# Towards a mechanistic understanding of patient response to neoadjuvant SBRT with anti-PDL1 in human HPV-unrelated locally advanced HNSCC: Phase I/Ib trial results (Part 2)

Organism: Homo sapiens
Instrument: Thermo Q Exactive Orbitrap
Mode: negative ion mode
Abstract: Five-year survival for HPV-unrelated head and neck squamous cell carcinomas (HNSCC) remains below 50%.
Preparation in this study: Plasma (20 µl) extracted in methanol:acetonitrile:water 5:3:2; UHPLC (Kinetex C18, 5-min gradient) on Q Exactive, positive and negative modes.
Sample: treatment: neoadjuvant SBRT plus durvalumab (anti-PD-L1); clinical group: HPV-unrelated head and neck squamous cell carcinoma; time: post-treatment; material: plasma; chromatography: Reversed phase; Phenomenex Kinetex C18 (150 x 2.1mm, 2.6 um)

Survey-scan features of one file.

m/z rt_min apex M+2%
131.035 4.56 1.9e4 -
131.045 4.56 1.1e4 -
79.016 4.56 6.3e3 -
153.041 4.56 5.6e3 -
163.025 4.56 5.3e3 -
118.028 4.56 5.0e3 -
144.044 4.57 5.0e3 -
181.072 4.57 4.7e3 -
221.067 4.57 4.4e3 -
133.014 4.58 5.0e3 -
117.020 4.59 5.6e3 -
145.014 4.60 6.8e3 -
106.003 4.60 5.9e3 -
131.045 4.60 8.4e3 -
174.040 4.60 5.9e3 -
239.077 4.60 5.9e3 -
121.014 4.60 5.6e3 -
93.019 4.60 4.7e3 -
227.830 4.60 3.8e3 -
138.018 4.61 1.0e4 -
83.995 4.61 5.5e3 -
153.091 4.61 5.2e3 -
213.149 4.61 5.2e3 -
92.013 4.61 4.4e3 -
178.858 4.61 4.0e3 -
102.008 4.61 3.9e3 -
131.035 4.63 2.0e4 -
118.950 4.63 4.9e3 -
127.995 4.63 4.4e3 -
122.966 4.63 4.3e3 -
143.007 4.63 4.1e3 -
154.013 4.64 6.6e3 -
163.967 4.64 5.8e3 -
134.023 4.64 5.7e3 -
163.050 4.64 4.8e3 -
216.013 4.64 4.7e3 -
156.997 4.64 4.6e3 -
148.039 4.64 4.4e3 -
131.045 4.66 7.9e3 -
124.003 4.66 4.9e3 -
106.016 4.67 5.3e3 -
172.061 4.67 5.2e3 -
206.897 4.67 5.0e3 -
109.022 4.67 4.9e3 -
139.075 4.67 4.4e3 -
114.988 4.67 4.0e3 -
202.073 4.68 5.0e3 -
158.089 4.68 4.3e3 -
185.056 4.68 4.1e3 -
105.029 4.71 5.5e3 -
211.882 4.71 4.9e3 -
150.961 4.71 4.7e3 -
102.063 4.71 4.7e3 -
143.006 4.71 4.1e3 -
83.049 4.74 4.6e3 -
133.998 4.74 3.9e3 -
131.045 4.74 1.1e4 -
144.044 4.74 8.3e3 -
142.061 4.74 6.8e3 -
107.037 4.74 6.2e3 -
129.988 4.74 6.0e3 -
173.056 4.74 5.7e3 -
201.904 4.74 5.3e3 -
114.042 4.74 5.3e3 -
196.072 4.74 5.1e3 -
92.013 4.74 5.1e3 -
181.072 4.74 4.6e3 -
154.935 4.74 4.5e3 -
134.024 4.74 4.3e3 -
344.005 4.74 4.1e3 -
159.939 4.75 4.5e3 -
190.928 4.76 6.5e3 -
105.959 4.76 4.7e3 -
96.976 4.77 1.9e4 -
110.969 4.77 5.2e3 -
131.000 4.77 5.1e3 -
122.974 4.77 5.0e3 -
122.043 4.77 4.4e3 -
68.994 4.77 4.3e3 -
99.055 4.77 4.2e3 -
102.026 4.78 3.7e3 -
153.091 4.79 5.9e3 -
144.073 4.81 4.0e3 -
202.903 4.81 3.8e3 -
156.954 4.84 4.4e3 -
133.059 4.84 4.4e3 -
169.050 4.84 4.3e3 -
177.859 4.84 4.1e3 -
156.029 4.84 4.4e3 -
114.042 4.85 5.5e3 -
172.105 4.85 3.9e3 -
144.065 4.86 4.7e3 -
178.962 4.86 4.4e3 -
190.061 4.86 4.3e3 -
134.024 4.86 4.3e3 -
110.969 4.87 4.6e3 -
123.007 4.88 7.1e3 -
122.966 4.89 4.0e3 -
120.895 4.90 4.0e3 -
118.925 4.91 3.2e4 -
153.041 4.91 4.4e3 -
126.934 4.91 3.9e3 -
131.035 4.92 2.0e4 -
156.954 4.92 6.2e3 -
83.049 4.92 4.7e3 -
154.013 4.92 4.6e3 -
163.050 4.92 4.4e3 -
202.072 4.92 4.4e3 -
220.959 4.92 4.4e3 -
143.006 4.92 4.2e3 -
138.018 4.93 8.3e3 -
314.827 4.93 4.1e3 -
133.998 4.94 5.7e3 -
